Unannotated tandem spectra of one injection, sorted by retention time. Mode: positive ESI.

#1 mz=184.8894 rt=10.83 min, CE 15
{"x": [173.0832, 159.0956, 157.0757, 156.0806, 145.0904, 142.0727, 133.0798, 128.0984, 125.1057, 124.1151, 101.9582], "rel": [42, 52, 46, 42, 28, 72, 34, 56, 100, 44, 50]}

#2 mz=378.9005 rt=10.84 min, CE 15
{"x": [361.2292, 338.2807, 313.9463, 309.2114, 226.9076, 223.1349, 201.0510, 200.8620, 197.1054, 194.1761, 189.0544, 175.1206, 174.0155, 153.0522, 135.1012], "rel": [78, 37, 90, 68, 34, 90, 54, 41, 34, 100, 49, 73, 46, 39, 37]}

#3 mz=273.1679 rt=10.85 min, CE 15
{"x": [273.1705, 231.1445, 230.1929, 228.2437, 216.1347, 196.1188, 191.1309, 181.0850, 181.0742, 162.0914, 156.0799, 151.0862, 148.0857, 147.0807, 134.0975, 133.0877, 129.0738, 119.0618], "rel": [100, 33, 47, 45, 31, 33, 31, 37, 37, 31, 35, 29, 33, 61, 29, 39, 53, 67]}

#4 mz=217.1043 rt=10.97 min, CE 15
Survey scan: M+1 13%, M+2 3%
{"x": [174.1053, 172.0898, 168.0130, 163.0309, 162.1029, 146.1038, 134.0974, 133.0898, 130.8450, 116.1081, 115.0938, 115.0548, 107.0713], "rel": [100, 95, 84, 86, 51, 68, 95, 51, 43, 57, 47, 46, 46]}

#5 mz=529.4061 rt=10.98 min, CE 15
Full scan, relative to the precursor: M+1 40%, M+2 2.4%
{"x": [529.4047, 469.7268, 460.5543, 441.7646, 368.7888, 329.3034, 307.6719, 302.1327, 289.1248, 283.0341, 258.8904, 254.8197, 218.8238, 218.1139, 214.8385, 203.0634, 201.8672, 201.1159, 190.0494, 168.8987, 141.9614, 122.9264], "rel": [100, 18, 25, 18, 11, 13, 17, 11, 12, 22, 14, 23, 17, 22, 11, 14, 13, 18, 14, 18, 16, 29]}

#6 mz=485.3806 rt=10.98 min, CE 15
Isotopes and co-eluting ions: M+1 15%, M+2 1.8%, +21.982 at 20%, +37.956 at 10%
{"x": [485.3828, 431.1980, 411.6818, 369.9520, 344.0201, 332.8273, 324.1828, 320.1436, 317.8055, 316.8596, 311.2867, 282.8797, 265.1425, 244.9129, 217.0827, 216.8435, 216.8380, 194.9662, 185.8653, 184.9805, 184.8936, 138.0938], "rel": [100, 6, 5, 7, 9, 4, 6, 5, 32, 6, 9, 5, 4, 6, 7, 5, 4, 8, 4, 5, 4, 7]}

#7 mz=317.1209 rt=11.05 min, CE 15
{"x": [317.1163, 287.1341, 275.1116, 274.9579, 260.2018, 257.2259, 257.1993, 248.2134, 246.1312, 246.1088, 235.1934, 229.1036, 214.8949, 204.1455, 202.8850, 189.1468, 184.8911, 183.0130, 176.0938, 175.1013, 172.1148, 164.9299], "rel": [100, 11, 17, 18, 10, 10, 27, 9, 9, 9, 16, 14, 9, 10, 8, 12, 32, 9, 15, 13, 11, 15]}

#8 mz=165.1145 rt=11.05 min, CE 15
{"x": [165.1113, 152.0601, 150.0282, 148.1057, 141.0706, 130.0674, 124.0872, 123.0664, 122.0956, 122.0598], "rel": [75, 35, 35, 100, 48, 70, 58, 73, 48, 52]}

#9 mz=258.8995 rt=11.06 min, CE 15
{"x": [220.0958, 218.1951, 216.1411, 213.1388, 202.0980, 185.1125, 176.0916, 160.0996, 157.0882, 148.0865, 147.0568, 146.0990, 131.0739, 130.0649, 116.0613, 106.9703, 105.0426, 103.0183, 102.0929], "rel": [51, 33, 60, 28, 40, 100, 53, 26, 25, 37, 51, 44, 33, 37, 42, 39, 49, 33, 30]}

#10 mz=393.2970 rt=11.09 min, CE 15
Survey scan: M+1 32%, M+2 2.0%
{"x": [393.3029, 378.1617, 366.1450, 359.0779, 351.9251, 348.9995, 326.9600, 325.9218, 296.8448, 276.3065, 271.1854, 264.2132, 236.1991, 236.1129, 231.7811, 219.0898, 185.9845, 150.1260, 149.0252, 134.0987, 132.0786, 129.0127], "rel": [26, 37, 37, 40, 39, 37, 33, 35, 26, 28, 37, 33, 25, 26, 42, 39, 25, 65, 100, 63, 35, 25]}

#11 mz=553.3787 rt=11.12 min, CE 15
{"x": [553.3801, 547.7759, 515.7748, 467.0119, 465.2143, 464.1541, 459.0876, 445.0383, 440.7223, 431.6501, 419.7874, 406.0514, 375.1876, 363.4192, 311.2934, 284.9281, 283.0342, 268.2052, 242.1148, 234.8056, 198.8807, 184.8906], "rel": [100, 14, 5, 7, 11, 6, 9, 5, 6, 5, 17, 11, 6, 7, 14, 8, 5, 5, 5, 6, 12, 5]}

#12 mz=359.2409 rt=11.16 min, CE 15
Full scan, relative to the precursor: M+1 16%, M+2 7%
{"x": [359.2400, 342.2389, 338.3539, 330.0302, 328.1133, 326.8378, 305.2043, 288.1497, 267.7906, 242.2344, 242.1652, 232.8132, 229.0840, 228.1125, 226.1009, 222.1281, 217.8364, 217.1080, 210.0596, 187.2399, 177.0146, 167.0095], "rel": [100, 3, 8, 7, 7, 5, 4, 3, 3, 5, 4, 7, 6, 3, 4, 4, 4, 5, 5, 4, 4, 5]}

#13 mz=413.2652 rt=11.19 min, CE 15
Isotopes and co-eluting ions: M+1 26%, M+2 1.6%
{"x": [413.2711, 373.1327, 373.0946, 371.1576, 369.1691, 358.2464, 302.1682, 285.1413, 268.2982, 198.0081, 161.0949, 144.9284, 133.0982, 125.0726, 118.9091, 107.9868, 100.9763], "rel": [86, 43, 52, 33, 36, 76, 36, 45, 81, 57, 45, 69, 62, 33, 52, 40, 100]}

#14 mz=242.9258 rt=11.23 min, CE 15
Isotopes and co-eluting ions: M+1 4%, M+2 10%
{"x": [228.1026, 227.1198, 227.0837, 224.0727, 220.0264, 217.1675, 215.0844, 188.1140, 186.1261, 172.0949, 172.0889, 172.0805, 160.1141, 158.0699, 141.0710, 135.0926, 134.0728, 131.0714, 124.0907, 124.0857, 120.0850, 107.0593], "rel": [32, 40, 44, 33, 75, 62, 63, 41, 29, 61, 39, 27, 36, 33, 38, 28, 54, 25, 35, 98, 24, 100]}

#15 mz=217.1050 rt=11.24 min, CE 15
{"x": [191.1025, 179.0917, 178.1306, 176.1042, 176.0858, 175.0849, 174.1048, 163.0732, 151.1290, 144.0772, 138.9584, 137.9158, 133.0750, 122.0601, 114.9587, 109.0765, 108.0695], "rel": [57, 62, 55, 45, 100, 43, 43, 70, 60, 52, 58, 77, 55, 45, 38, 60, 100]}

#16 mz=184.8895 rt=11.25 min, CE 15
{"x": [182.0990, 171.0922, 168.8007, 168.0806, 166.0664, 154.0654, 147.0931, 141.0686, 107.0869, 101.9581, 100.9564], "rel": [40, 51, 100, 68, 55, 47, 70, 68, 45, 38, 70]}

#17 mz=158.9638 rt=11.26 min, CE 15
{"x": [148.0842, 146.0909, 146.0857, 144.0614, 143.0729, 141.0710, 134.0986, 122.0831, 116.0524], "rel": [31, 17, 68, 50, 100, 46, 30, 82, 65]}

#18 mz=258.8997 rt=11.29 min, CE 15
{"x": [248.8404, 221.0951, 217.1572, 209.0687, 205.0307, 202.1245, 202.1061, 200.1425, 188.0956, 186.1033, 161.1076, 161.1004, 148.1122, 147.1029, 146.0864, 141.0426, 123.0801, 119.0593, 109.0783, 107.0473, 100.9674, 100.8840], "rel": [48, 51, 44, 40, 48, 64, 68, 38, 44, 31, 100, 60, 86, 35, 53, 84, 68, 33, 44, 33, 41, 95]}

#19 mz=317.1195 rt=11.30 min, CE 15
{"x": [315.1153, 297.6888, 292.1202, 278.8697, 277.0654, 269.0458, 258.1551, 251.1662, 245.1212, 223.1207, 216.2429, 211.1253, 190.1268, 184.8906, 129.9888], "rel": [50, 36, 40, 36, 36, 50, 64, 36, 45, 45, 100, 50, 43, 50, 33]}

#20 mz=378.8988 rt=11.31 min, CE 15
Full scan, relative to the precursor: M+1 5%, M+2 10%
{"x": [349.7633, 300.8678, 271.1687, 270.0783, 267.1516, 262.1772, 230.1371, 214.2545, 200.1200, 184.0832, 160.0785, 156.9028, 135.0428], "rel": [40, 23, 29, 100, 38, 40, 26, 29, 25, 42, 51, 29, 49]}

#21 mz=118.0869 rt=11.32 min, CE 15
{"x": [118.0872], "rel": [100]}

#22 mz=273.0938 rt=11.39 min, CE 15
{"x": [273.0976, 246.1963, 233.1706, 231.1206, 218.0843, 217.1054, 213.1141, 200.0927, 190.1219, 189.1167, 186.1067, 183.0942, 180.0770, 177.0664, 158.0978, 146.0996, 131.0723, 124.8393], "rel": [81, 64, 48, 69, 60, 36, 40, 40, 40, 48, 43, 60, 43, 36, 48, 100, 74, 43]}

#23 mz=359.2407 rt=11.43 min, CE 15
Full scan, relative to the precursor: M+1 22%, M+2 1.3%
{"x": [359.2401, 352.0365, 340.3728, 340.2140, 340.0005, 338.9179, 338.3126, 334.0684, 318.1620, 289.0249, 275.2168, 272.0002, 243.0822, 237.1107, 221.1129, 184.9301, 177.0888, 175.8318, 139.1200, 133.1703, 121.0398, 118.8722], "rel": [100, 4, 10, 4, 5, 8, 4, 5, 4, 5, 4, 4, 4, 4, 4, 4, 7, 33, 4, 6, 4, 4]}

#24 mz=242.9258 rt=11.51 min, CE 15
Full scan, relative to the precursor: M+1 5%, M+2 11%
{"x": [231.1462, 229.1204, 227.0295, 212.1160, 204.1192, 203.0304, 190.1371, 190.1099, 188.1172, 186.1292, 186.0949, 181.1595, 177.1138, 174.1001, 148.0871, 145.1022, 124.0858, 123.1157], "rel": [59, 68, 44, 61, 37, 46, 54, 100, 88, 49, 76, 49, 39, 63, 51, 80, 93, 56]}

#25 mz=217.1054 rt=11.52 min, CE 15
{"x": [217.1055, 191.1189, 184.0845, 175.1217, 175.0318, 174.1020, 172.9739, 160.0920, 160.0861, 157.0512, 146.0858, 143.0717, 138.0297, 134.0961, 132.0560, 116.0505, 104.0514], "rel": [100, 91, 29, 40, 36, 31, 26, 14, 71, 45, 48, 30, 47, 33, 28, 47, 36]}

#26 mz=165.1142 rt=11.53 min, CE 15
{"x": [150.1242, 150.1044, 150.0462, 150.0295, 139.0556, 135.0952, 134.0927, 131.0314, 124.0878, 124.0838, 123.0782, 109.0761], "rel": [17, 17, 18, 33, 27, 27, 17, 19, 100, 25, 22, 19]}

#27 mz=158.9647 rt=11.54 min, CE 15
{"x": [146.0842, 143.0708, 134.0936, 132.0464, 130.0750, 130.0654, 129.0459, 115.0564], "rel": [28, 100, 30, 53, 29, 35, 25, 45]}

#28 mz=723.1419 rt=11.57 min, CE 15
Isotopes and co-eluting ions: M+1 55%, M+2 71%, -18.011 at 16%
{"x": [723.1436, 717.2911, 695.3210, 690.7261, 671.6986, 666.3735, 631.4689, 525.7888, 525.5483, 504.7332, 487.2088, 458.6705, 406.8193, 364.7922, 342.0303, 276.9542, 242.9902, 232.8122, 200.8619, 191.9181, 175.2093, 165.0383], "rel": [100, 29, 52, 38, 29, 33, 29, 29, 29, 46, 33, 29, 27, 28, 29, 56, 37, 40, 27, 26, 27, 26]}

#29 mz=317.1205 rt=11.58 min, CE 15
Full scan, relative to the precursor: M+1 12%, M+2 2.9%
{"x": [317.1197, 303.1955, 298.0949, 284.2356, 275.1335, 274.1325, 251.2227, 243.1520, 242.1760, 232.0692, 212.0720, 211.0646, 203.1029, 202.8574, 196.0028, 185.2150, 184.8889, 151.0656, 139.0974, 129.9777], "rel": [100, 15, 9, 11, 14, 9, 13, 9, 20, 16, 17, 12, 11, 9, 11, 9, 9, 9, 13, 14]}

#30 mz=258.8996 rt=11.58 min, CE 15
{"x": [243.1333, 243.0995, 230.0791, 220.0853, 218.1430, 217.1499, 201.1269, 190.1316, 187.1342, 178.1029, 174.0934, 161.0992, 145.0627, 136.0980, 136.0751, 135.0918, 133.0754, 132.0817, 109.0779], "rel": [71, 37, 85, 41, 100, 71, 34, 49, 51, 34, 44, 100, 48, 71, 38, 51, 56, 44, 51]}

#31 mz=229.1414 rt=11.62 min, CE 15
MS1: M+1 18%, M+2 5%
{"x": [229.1402, 214.1092, 213.1100, 212.2401, 212.0988, 195.1038, 188.1142, 176.1261, 175.0857, 171.0815, 161.1113, 154.0312, 150.9572, 150.0724, 135.1053, 133.0773, 131.0719, 124.0889, 121.0768, 119.0142, 107.0594, 105.0687], "rel": [48, 31, 83, 33, 26, 34, 33, 33, 34, 29, 40, 29, 26, 50, 45, 38, 60, 34, 29, 100, 43, 45]}

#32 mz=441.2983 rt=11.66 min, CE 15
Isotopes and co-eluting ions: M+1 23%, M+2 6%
{"x": [441.3028, 427.3045, 426.1821, 400.1931, 373.1283, 358.1410, 357.1491, 335.2158, 330.8863, 315.1596, 311.0824, 258.8576, 217.1283, 113.0425, 109.0768, 107.9809], "rel": [100, 28, 26, 25, 32, 13, 13, 20, 15, 28, 20, 22, 14, 19, 17, 18]}

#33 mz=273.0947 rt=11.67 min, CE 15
{"x": [273.0961, 258.1622, 234.1637, 216.1713, 212.1167, 188.1119, 173.1024, 172.0541, 161.0810, 158.0579, 149.0847, 136.0725, 122.0952], "rel": [93, 72, 69, 86, 66, 69, 51, 100, 52, 72, 48, 72, 68]}

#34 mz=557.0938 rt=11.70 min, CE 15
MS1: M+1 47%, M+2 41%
{"x": [557.0884, 554.6441, 525.7206, 522.1796, 521.1119, 460.3322, 426.6772, 407.1630, 387.6690, 356.0066, 346.8741, 342.8172, 305.3568, 290.1650, 280.0528, 269.7074, 267.8449, 247.0543, 232.8071, 216.8375, 195.0412, 184.8922], "rel": [100, 12, 13, 12, 10, 10, 10, 8, 13, 8, 9, 18, 9, 18, 8, 8, 8, 9, 7, 8, 10, 9]}

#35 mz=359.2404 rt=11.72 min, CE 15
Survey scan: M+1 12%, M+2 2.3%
{"x": [359.2393, 353.1586, 352.1916, 341.3620, 341.2237, 327.9727, 311.0161, 298.9331, 243.1605, 239.1337, 237.1152, 227.0598, 226.1624, 223.0231, 216.0011, 196.9903, 188.1141, 179.8253, 169.0266, 159.1055, 153.0675, 140.1614], "rel": [100, 3, 6, 3, 5, 5, 4, 3, 4, 3, 5, 8, 6, 3, 3, 5, 4, 5, 12, 3, 9, 9]}

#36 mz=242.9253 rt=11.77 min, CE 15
{"x": [224.1024, 204.1247, 203.8028, 202.9986, 202.1649, 196.1109, 188.1225, 174.0990, 170.0980, 162.1033, 161.1143, 146.0954, 145.0784, 135.0672, 124.0895, 123.9033, 119.0593], "rel": [45, 27, 33, 51, 82, 60, 45, 40, 25, 33, 100, 51, 36, 36, 25, 33, 29]}

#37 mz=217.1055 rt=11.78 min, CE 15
{"x": [204.0805, 177.1132, 176.2240, 174.1077, 174.0910, 172.0884, 167.0882, 161.0866, 160.0977, 159.0941, 144.0803, 143.0690, 137.0810, 135.1062, 133.0884, 123.0803, 106.0568], "rel": [34, 100, 38, 42, 38, 58, 28, 74, 49, 55, 28, 42, 43, 28, 36, 58, 45]}

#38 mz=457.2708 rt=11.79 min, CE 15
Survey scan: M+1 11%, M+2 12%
{"x": [443.2241, 412.1315, 410.6854, 408.8959, 389.0932, 383.1517, 364.7563, 357.1455, 315.0685, 311.2907, 310.1966, 296.1284, 294.0977, 293.1253, 276.8180, 273.1726, 131.0365, 106.9504], "rel": [66, 49, 60, 51, 45, 51, 70, 100, 64, 83, 94, 43, 32, 34, 51, 40, 49, 66]}

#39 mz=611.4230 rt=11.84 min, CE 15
{"x": [611.4203, 589.9099, 573.7046, 560.5417, 554.6470, 531.1417, 517.6535, 499.9102, 497.6956, 477.7081, 400.9821, 392.7662, 389.7957, 385.7690, 355.0749, 325.8569, 320.0256, 300.8245, 258.8978, 232.9639, 205.9647, 122.9273], "rel": [100, 7, 6, 8, 6, 9, 7, 7, 5, 5, 6, 6, 16, 7, 11, 5, 9, 5, 9, 6, 5, 9]}

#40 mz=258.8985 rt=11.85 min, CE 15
{"x": [245.1817, 244.1738, 233.1002, 215.0860, 204.0806, 201.1377, 199.1023, 191.0795, 174.0904, 173.0912, 172.1125, 159.0900, 112.9881], "rel": [39, 59, 31, 31, 43, 51, 43, 49, 38, 65, 100, 53, 41]}

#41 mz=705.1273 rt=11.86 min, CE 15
{"x": [705.1312, 656.5922, 654.7820, 639.7364, 611.3939, 555.8843, 549.6826, 522.6508, 502.8268, 485.9415, 475.8237, 470.7742, 456.6742, 421.9180, 368.8945, 363.9195, 274.0864, 220.9700, 201.9875, 200.9511, 158.9651, 133.0884], "rel": [100, 10, 10, 8, 11, 7, 8, 8, 7, 8, 11, 7, 10, 8, 8, 9, 7, 7, 7, 7, 9, 12]}

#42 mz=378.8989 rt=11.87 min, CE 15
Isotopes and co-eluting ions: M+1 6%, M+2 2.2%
{"x": [299.1050, 274.1632, 269.1098, 266.0228, 265.1583, 237.1085, 175.0955, 173.0780], "rel": [41, 87, 44, 77, 72, 53, 62, 100]}

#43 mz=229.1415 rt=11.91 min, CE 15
{"x": [229.1418, 187.1083, 187.0576, 186.1027, 174.1301, 174.0664, 173.0971, 173.0682, 173.0222, 170.0681, 167.0741, 158.0958, 150.1031, 148.0887, 145.0997, 132.0841, 125.0918, 107.0608, 102.9947, 101.9649, 100.9566], "rel": [15, 17, 20, 17, 16, 26, 18, 29, 20, 16, 16, 37, 11, 100, 20, 43, 12, 11, 11, 17, 13]}

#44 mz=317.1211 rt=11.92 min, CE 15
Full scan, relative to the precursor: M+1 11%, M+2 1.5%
{"x": [317.1209, 309.8301, 309.0891, 271.1203, 261.1033, 246.7642, 231.1211, 221.7532, 221.1650, 201.1377, 186.1173, 185.1054, 184.1823, 175.8162, 155.0615, 128.9899, 109.1039], "rel": [94, 37, 27, 92, 32, 37, 27, 100, 24, 24, 36, 27, 25, 83, 27, 32, 58]}

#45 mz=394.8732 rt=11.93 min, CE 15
{"x": [357.1445, 355.9514, 355.2290, 325.0817, 282.0130, 252.1094, 244.8903, 200.8682, 189.1141, 106.0619], "rel": [50, 94, 59, 76, 74, 56, 68, 47, 44, 100]}

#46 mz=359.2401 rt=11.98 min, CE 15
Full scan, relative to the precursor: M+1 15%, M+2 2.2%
{"x": [359.2404, 343.1490, 340.9665, 335.2039, 324.2274, 320.1501, 313.1936, 302.7745, 274.8954, 268.3013, 264.1256, 232.1133, 225.0290, 197.1137, 173.0298, 170.9415, 158.9659, 150.1033, 146.0964, 134.0188, 124.0868, 113.9807], "rel": [100, 13, 7, 9, 5, 7, 7, 5, 5, 8, 8, 6, 9, 6, 5, 6, 8, 10, 25, 25, 8, 11]}

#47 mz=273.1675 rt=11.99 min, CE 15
{"x": [273.1643, 256.1581, 235.1581, 229.0444, 228.0924, 227.1205, 224.1498, 204.0736, 194.0960, 190.1366, 180.0848, 172.1092, 169.0777, 161.1074, 160.1079, 149.1072, 149.0896, 147.0840, 139.1280, 136.0844, 136.0805, 135.0590], "rel": [100, 24, 36, 30, 24, 24, 20, 21, 20, 24, 49, 23, 26, 43, 23, 20, 33, 33, 29, 36, 41, 25]}

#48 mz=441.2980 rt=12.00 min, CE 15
{"x": [441.2991, 387.1444, 365.0996, 345.0033, 325.2672, 321.1650, 311.2841, 292.0581, 288.2348, 262.8289, 260.8438, 252.9454, 230.0840, 209.0765, 202.8628, 195.9916, 182.8947, 161.0171, 156.0412], "rel": [47, 35, 47, 35, 40, 35, 42, 81, 79, 42, 100, 74, 51, 51, 42, 60, 33, 49, 35]}

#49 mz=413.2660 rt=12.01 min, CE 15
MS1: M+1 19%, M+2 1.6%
{"x": [373.2146, 373.1275, 372.1454, 369.2553, 329.1491, 311.9664, 301.1553, 236.0529, 229.2346, 212.0836, 140.0666, 139.0880, 109.1042], "rel": [51, 34, 100, 25, 81, 25, 47, 51, 51, 25, 29, 29, 68]}

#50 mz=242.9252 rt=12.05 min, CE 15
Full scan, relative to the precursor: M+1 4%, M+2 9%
{"x": [230.1172, 202.1126, 185.1077, 184.8919, 174.8960, 165.9155, 165.1156, 159.8905, 154.0678, 147.0767, 146.0594, 135.0696, 132.0816, 129.0683, 124.0883, 121.1023, 121.0776, 115.0538, 102.9691], "rel": [40, 33, 42, 38, 100, 64, 71, 69, 62, 40, 42, 96, 42, 84, 78, 42, 62, 87, 48]}

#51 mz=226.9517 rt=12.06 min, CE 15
{"x": [213.1093, 212.2376, 210.0887, 189.1161, 189.0645, 187.0306, 184.1103, 158.0825, 148.0891, 146.8942, 143.0611, 141.0138, 134.0988, 120.8971, 119.0630, 102.0441], "rel": [45, 48, 25, 36, 31, 45, 22, 28, 30, 100, 34, 33, 69, 22, 64, 30]}

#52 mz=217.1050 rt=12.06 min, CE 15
{"x": [205.0965, 204.0795, 177.1401, 175.1012, 173.1186, 163.0814, 162.1044, 161.1042, 160.1631, 159.0871, 155.0638, 154.0677, 151.0986, 145.0658, 143.0740, 131.0742, 127.0554, 122.0980, 115.0556], "rel": [22, 100, 22, 24, 17, 36, 34, 18, 20, 27, 28, 45, 25, 42, 28, 23, 53, 18, 39]}

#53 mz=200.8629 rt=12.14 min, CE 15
{"x": [186.0993, 161.0968, 160.0884, 159.0956, 145.0758, 123.0938, 119.0760, 116.9713, 116.0642], "rel": [38, 100, 25, 38, 38, 22, 38, 20, 27]}

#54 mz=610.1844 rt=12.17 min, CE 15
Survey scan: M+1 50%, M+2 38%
{"x": [491.3515, 401.9831, 400.9866, 358.0674, 357.0670, 356.0732, 356.0627, 355.0711, 327.9740, 326.9580, 283.0495, 282.0542, 281.0528, 281.0455, 268.9955, 267.9958, 267.0001, 250.9672, 222.0853, 221.0874, 221.0811, 147.0667], "rel": [7, 17, 40, 7, 42, 40, 7, 90, 8, 7, 7, 16, 29, 20, 21, 29, 100, 16, 11, 26, 30, 15]}

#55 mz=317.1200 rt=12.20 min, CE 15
{"x": [282.8431, 271.1075, 263.1586, 260.1183, 242.1093, 216.8392, 202.8585, 202.1009, 188.1382, 184.8906, 180.9558, 159.0678, 149.0807, 132.0822], "rel": [51, 55, 55, 82, 61, 91, 97, 45, 45, 45, 48, 64, 100, 82]}

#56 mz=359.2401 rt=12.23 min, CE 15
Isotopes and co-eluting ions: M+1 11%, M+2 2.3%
{"x": [359.2388, 333.1342, 327.9719, 327.1888, 326.9662, 326.7528, 271.0000, 266.9033, 265.7673, 257.2581, 246.0996, 240.2673, 229.0707, 222.0218, 202.0865, 198.8711, 188.1306, 170.1936, 166.0844, 161.1189, 158.9633, 147.0960], "rel": [100, 8, 8, 6, 5, 5, 5, 15, 8, 9, 6, 7, 8, 6, 6, 7, 6, 6, 8, 11, 8, 5]}

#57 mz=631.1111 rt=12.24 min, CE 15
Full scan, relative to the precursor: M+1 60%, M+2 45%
{"x": [631.1143, 612.1201, 611.7480, 600.0114, 553.7466, 549.4471, 548.7555, 532.1783, 491.7393, 491.3081, 479.1002, 458.9422, 438.0669, 411.0428, 398.8098, 392.7447, 339.1945, 322.8640, 271.1422, 254.8921, 206.1464, 122.9273], "rel": [100, 5, 7, 9, 4, 5, 4, 7, 4, 5, 7, 6, 4, 5, 4, 4, 4, 4, 4, 4, 4, 6]}

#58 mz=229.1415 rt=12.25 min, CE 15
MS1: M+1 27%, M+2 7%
{"x": [216.1381, 213.1140, 201.1136, 199.1064, 190.0877, 189.0986, 175.0625, 174.1269, 174.0960, 171.0783, 163.0899, 160.0829, 149.0824, 148.0857, 147.1055, 146.0953, 145.0785, 143.0585, 131.0886, 131.0711, 129.0425, 101.9662], "rel": [48, 29, 32, 32, 24, 45, 24, 24, 26, 55, 24, 27, 24, 100, 24, 47, 27, 40, 39, 53, 24, 34]}

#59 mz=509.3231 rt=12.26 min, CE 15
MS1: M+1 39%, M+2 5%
{"x": [509.3168, 483.7227, 481.1935, 474.1332, 468.9550, 452.3086, 449.2049, 442.2877, 437.3055, 409.0837, 371.8504, 322.8671, 311.8479, 304.7814, 245.1102, 228.2035, 224.0312, 218.0764, 202.9798, 201.8605, 169.9853, 133.1008], "rel": [100, 33, 30, 49, 54, 33, 33, 33, 30, 35, 48, 25, 31, 23, 29, 23, 35, 26, 35, 35, 33, 35]}

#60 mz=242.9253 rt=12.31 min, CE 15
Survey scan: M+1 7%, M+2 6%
{"x": [222.0729, 213.8167, 212.2370, 212.1093, 205.8613, 205.1061, 202.1329, 202.0906, 200.0817, 199.0881, 192.9835, 189.0892, 174.1192, 163.0993, 160.0863, 159.0819, 156.1631, 124.0839, 115.0539, 110.0851, 107.0824, 104.0657], "rel": [32, 26, 40, 25, 30, 41, 22, 38, 40, 32, 42, 27, 67, 100, 67, 24, 47, 30, 41, 34, 30, 60]}

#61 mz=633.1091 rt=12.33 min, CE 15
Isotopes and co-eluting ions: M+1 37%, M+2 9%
{"x": [633.1080, 562.1843, 555.3236, 519.2136, 496.6907, 432.9295, 425.2851, 361.8131, 343.8460, 333.2437, 286.8711, 276.9198, 226.9519, 224.0281, 200.8626, 174.9404, 164.1672, 150.9783, 139.0949, 136.9637, 124.9212, 122.9259], "rel": [100, 13, 15, 16, 22, 13, 13, 13, 16, 17, 13, 12, 84, 19, 11, 14, 44, 17, 14, 31, 20, 27]}

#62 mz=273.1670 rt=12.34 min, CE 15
{"x": [273.1660, 231.1064, 226.0838, 222.1052, 216.0724, 215.1424, 215.1031, 213.1143, 191.0755, 189.0802, 187.0958, 186.0801, 181.0836, 172.1108, 171.1030, 150.0788, 145.0542, 134.0832, 133.0773, 122.9262, 120.0753, 106.0654], "rel": [56, 62, 38, 49, 79, 64, 56, 51, 72, 92, 100, 59, 38, 36, 36, 97, 79, 49, 49, 46, 64, 49]}

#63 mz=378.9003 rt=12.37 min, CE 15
{"x": [374.0590, 369.6929, 365.1992, 357.9241, 321.2975, 296.2113, 294.2277, 291.0952, 289.7958, 274.9375, 259.8253, 248.7958, 228.1621, 184.8893, 172.0645, 171.7957, 160.0869, 142.9411, 136.0046, 129.1084, 116.0478, 112.9585], "rel": [68, 42, 58, 76, 84, 76, 61, 42, 58, 61, 92, 55, 49, 95, 39, 100, 42, 53, 39, 47, 87, 39]}

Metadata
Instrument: Waters SYNAPT G2-S
